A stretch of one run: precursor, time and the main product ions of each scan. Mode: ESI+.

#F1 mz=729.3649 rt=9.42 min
# up to 5%
395.111, 671.346
# 5 to 25%
181.089, 367.283, 670.344
# over 25%
180.087, 669.341, 729.363

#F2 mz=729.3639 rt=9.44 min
# up to 5%
367.282
# 5 to 25%
181.089, 395.113, 671.347
# over 25%
180.087, 669.344, 670.346, 729.364

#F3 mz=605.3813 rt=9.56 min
# 5 to 25%
181.090, 218.067
# over 25%
180.088, 605.381

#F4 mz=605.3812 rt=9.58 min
# up to 5%
218.066
# 5 to 25%
181.090
# over 25%
180.087, 605.381

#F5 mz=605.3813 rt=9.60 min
# 5 to 25%
181.090
# over 25%
180.087, 605.381

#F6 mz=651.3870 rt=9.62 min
# up to 5%
594.365, 620.364
# 5 to 25%
181.090, 619.359
# over 25%
180.087, 651.386

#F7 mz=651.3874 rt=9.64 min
# up to 5%
594.367
# 5 to 25%
181.090, 619.362
# over 25%
180.088, 651.388

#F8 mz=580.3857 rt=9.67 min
# up to 5%
99.044, 274.094
# 5 to 25%
181.090, 518.240, 549.362, 577.267, 578.261
# over 25%
180.088, 548.360, 580.385

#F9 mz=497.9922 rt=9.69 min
# 5 to 25%
104.107, 166.018, 184.073, 205.989, 496.340
# over 25%
201.994, 203.992, 381.969, 383.966, 385.963

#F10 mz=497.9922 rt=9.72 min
# 5 to 25%
130.042, 166.018, 184.073, 205.989, 384.970
# over 25%
201.995, 203.992, 381.970, 383.967, 385.964

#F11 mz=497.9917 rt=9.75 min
# 5 to 25%
130.042, 166.018, 168.015, 205.989, 384.970
# over 25%
201.995, 203.992, 381.970, 383.967, 385.964

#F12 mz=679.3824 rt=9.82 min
# up to 5%
137.133, 621.365
# 5 to 25%
181.090, 620.362
# over 25%
180.087, 619.360, 679.380

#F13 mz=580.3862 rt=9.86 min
# up to 5%
137.132, 328.140, 344.171
# 5 to 25%
181.090, 549.362
# over 25%
180.087, 548.359, 580.385

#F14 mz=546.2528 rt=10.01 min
# up to 5%
95.086, 218.067, 302.125, 328.142, 330.296, 543.364
# 5 to 25%
137.133, 180.087, 274.094
# over 25%
546.253

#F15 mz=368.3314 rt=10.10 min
# up to 5%
95.085, 298.253, 336.661, 366.700
# 5 to 25%
254.247, 366.199
# over 25%
368.331

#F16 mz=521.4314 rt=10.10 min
# up to 5%
427.237, 428.231
# 5 to 25%
184.073, 262.216, 270.197, 396.230, 521.431
# over 25%
99.044, 298.193, 426.233

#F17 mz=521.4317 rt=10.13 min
# up to 5%
184.073, 427.238
# 5 to 25%
262.216, 270.198, 396.230, 428.231, 521.432
# over 25%
99.044, 298.193, 426.234

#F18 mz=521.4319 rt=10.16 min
# up to 5%
518.365
# 5 to 25%
184.073, 262.217, 270.198, 396.230, 428.232, 521.431
# over 25%
99.044, 298.193, 426.234

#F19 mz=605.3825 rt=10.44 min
# up to 5%
154.049, 219.070, 603.366
# 5 to 25%
181.091, 218.067
# over 25%
180.088, 605.382

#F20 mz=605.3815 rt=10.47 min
# 5 to 25%
181.091, 218.067
# over 25%
180.088, 605.381

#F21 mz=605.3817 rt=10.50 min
# 5 to 25%
181.090, 218.067
# over 25%
180.088, 605.381

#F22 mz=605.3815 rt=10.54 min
# 5 to 25%
181.090, 218.067
# over 25%
180.088, 605.382

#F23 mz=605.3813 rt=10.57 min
# 5 to 25%
181.090, 218.067
# over 25%
180.088, 605.382

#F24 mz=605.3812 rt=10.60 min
# 5 to 25%
181.090, 218.067
# over 25%
180.088, 605.381

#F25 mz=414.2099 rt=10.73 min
# 5 to 25%
95.086, 113.060, 137.133, 216.083, 244.116, 258.130, 284.145, 396.198, 412.342
# over 25%
414.208

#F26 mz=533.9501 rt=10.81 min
# 5 to 25%
70.066, 166.019, 377.189, 418.930, 421.922
# over 25%
201.994, 203.992, 205.989, 417.927, 419.924

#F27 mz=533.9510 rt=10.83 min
# 5 to 25%
122.976, 166.018, 377.188, 418.930, 421.921
# over 25%
201.995, 203.992, 205.989, 417.927, 419.924

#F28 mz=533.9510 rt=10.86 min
# 5 to 25%
122.976, 166.018, 168.016, 418.931, 421.922
# over 25%
201.995, 203.992, 205.989, 417.928, 419.925

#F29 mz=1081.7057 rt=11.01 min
# 5 to 25%
180.088, 607.388
# over 25%
605.382, 606.385

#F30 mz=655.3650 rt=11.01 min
# 5 to 25%
181.090
# over 25%
180.088, 655.364

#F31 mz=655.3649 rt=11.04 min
# 5 to 25%
181.090
# over 25%
180.087, 655.363

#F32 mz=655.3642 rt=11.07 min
# 5 to 25%
181.090
# over 25%
180.087, 655.363

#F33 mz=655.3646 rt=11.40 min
# up to 5%
532.241
# 5 to 25%
181.090, 204.032, 519.238, 531.238
# over 25%
180.087, 655.363

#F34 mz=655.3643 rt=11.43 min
# up to 5%
532.241
# 5 to 25%
181.090, 204.032, 519.238, 531.238
# over 25%
180.087, 655.363

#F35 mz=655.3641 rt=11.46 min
# up to 5%
137.132, 532.242
# 5 to 25%
181.091, 204.032, 519.239, 531.239
# over 25%
180.088, 655.364

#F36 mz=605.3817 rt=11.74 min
# up to 5%
95.086, 602.425
# 5 to 25%
137.132, 154.050, 181.090, 218.067
# over 25%
180.087, 605.380

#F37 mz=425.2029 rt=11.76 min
# up to 5%
95.086, 100.048, 151.063, 248.146, 328.169
# 5 to 25%
291.189, 329.162
# over 25%
99.044, 327.165, 425.202

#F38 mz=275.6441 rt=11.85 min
# 5 to 25%
208.099, 215.106, 231.119, 236.095, 244.128, 252.137, 253.140
# over 25%
240.125, 258.125, 262.147

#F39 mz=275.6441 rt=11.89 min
# 5 to 25%
208.099, 232.110, 236.130, 244.128, 252.137, 253.139, 262.148
# over 25%
231.119, 240.125, 258.126

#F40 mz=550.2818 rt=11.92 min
# 5 to 25%
95.086, 137.132, 179.079, 184.073, 231.111, 275.100, 489.265
# over 25%
180.087, 548.359, 550.281

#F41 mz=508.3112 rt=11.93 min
# 5 to 25%
95.086, 107.086, 109.101, 121.101, 134.096, 137.132, 140.038, 448.306, 506.290
# over 25%
508.309

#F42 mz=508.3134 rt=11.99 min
# 5 to 25%
95.086, 104.107, 109.101, 121.101, 134.096, 140.037, 168.078, 448.306, 506.288
# over 25%
508.310

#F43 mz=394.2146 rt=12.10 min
# 5 to 25%
93.071, 105.070, 107.085, 119.085, 131.085, 133.101, 145.101, 159.117, 215.180
# over 25%
394.214

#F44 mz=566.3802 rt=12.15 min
# up to 5%
69.071
# 5 to 25%
86.097, 129.091, 157.085, 271.173, 397.269
# over 25%
270.169

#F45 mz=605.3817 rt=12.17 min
# up to 5%
95.086, 154.049
# 5 to 25%
137.132, 181.090
# over 25%
180.087, 605.380

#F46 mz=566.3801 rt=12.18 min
# up to 5%
69.071, 398.272
# 5 to 25%
129.091, 157.085, 271.172, 397.269
# over 25%
86.097, 270.169

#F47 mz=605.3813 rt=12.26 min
# up to 5%
95.086, 176.106
# 5 to 25%
137.132, 154.049, 181.090
# over 25%
180.087, 605.380

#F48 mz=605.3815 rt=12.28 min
# up to 5%
95.086, 176.107
# 5 to 25%
137.132, 154.050, 181.090
# over 25%
180.087, 605.381

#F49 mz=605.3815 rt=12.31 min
# up to 5%
95.086, 176.106
# 5 to 25%
137.132, 154.049, 181.090
# over 25%
180.087, 605.380

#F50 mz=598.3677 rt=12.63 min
# 5 to 25%
123.091, 157.077, 237.127, 281.118, 510.386, 511.389, 555.379
# over 25%
156.071, 554.375, 598.365

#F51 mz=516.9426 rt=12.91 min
# 5 to 25%
180.999, 208.994, 243.977, 246.968, 516.942
# over 25%
143.025, 179.002, 206.997, 242.973, 244.970

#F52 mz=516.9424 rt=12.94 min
# 5 to 25%
208.993, 243.976, 246.967, 516.940
# over 25%
143.025, 179.002, 180.999, 206.996, 242.973, 244.970

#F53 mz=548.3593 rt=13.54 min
# up to 5%
81.070, 109.101, 165.090
# 5 to 25%
95.085, 137.132, 181.089
# over 25%
180.087, 533.278, 548.358

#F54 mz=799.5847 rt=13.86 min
# up to 5%
181.105, 184.073, 371.294, 413.294
# 5 to 25%
134.096, 427.303
# over 25%
180.101, 411.286, 412.290, 426.300

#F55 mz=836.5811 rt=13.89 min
# up to 5%
287.198, 372.298, 450.289
# 5 to 25%
180.102, 412.290, 426.301, 427.304
# over 25%
411.287, 448.282, 449.286

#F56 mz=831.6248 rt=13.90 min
# 5 to 25%
134.096, 181.105, 372.298, 411.287, 449.285
# over 25%
180.102, 371.295, 426.300, 427.304, 448.283

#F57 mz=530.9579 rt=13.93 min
# 5 to 25%
201.995, 208.994
# over 25%
143.025, 179.002, 180.999, 206.997, 242.974, 244.971, 286.993, 288.990

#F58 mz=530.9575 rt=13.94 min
# 5 to 25%
201.995, 208.994
# over 25%
143.025, 179.002, 180.999, 206.997, 242.974, 244.971, 286.993, 288.990

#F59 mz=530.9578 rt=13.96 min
# 5 to 25%
201.995, 208.994, 288.991
# over 25%
143.026, 179.002, 180.999, 206.997, 242.974, 244.971, 286.994

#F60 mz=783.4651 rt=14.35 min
# 5 to 25%
358.309, 397.309, 585.376, 680.460, 722.469, 780.591
# over 25%
184.073, 679.455, 721.465, 783.467

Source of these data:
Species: Tethya (sponge)
Preparation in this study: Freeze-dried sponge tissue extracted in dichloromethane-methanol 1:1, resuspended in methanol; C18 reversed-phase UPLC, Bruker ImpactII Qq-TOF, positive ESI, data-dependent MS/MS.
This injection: material: frozen sponge tissue; extract: dichloromethane-methanol (1:1); setting: Solomon Islands; method: C18 reversed phase, positive ESI, Bruker ImpactII Qq-TOF
Study: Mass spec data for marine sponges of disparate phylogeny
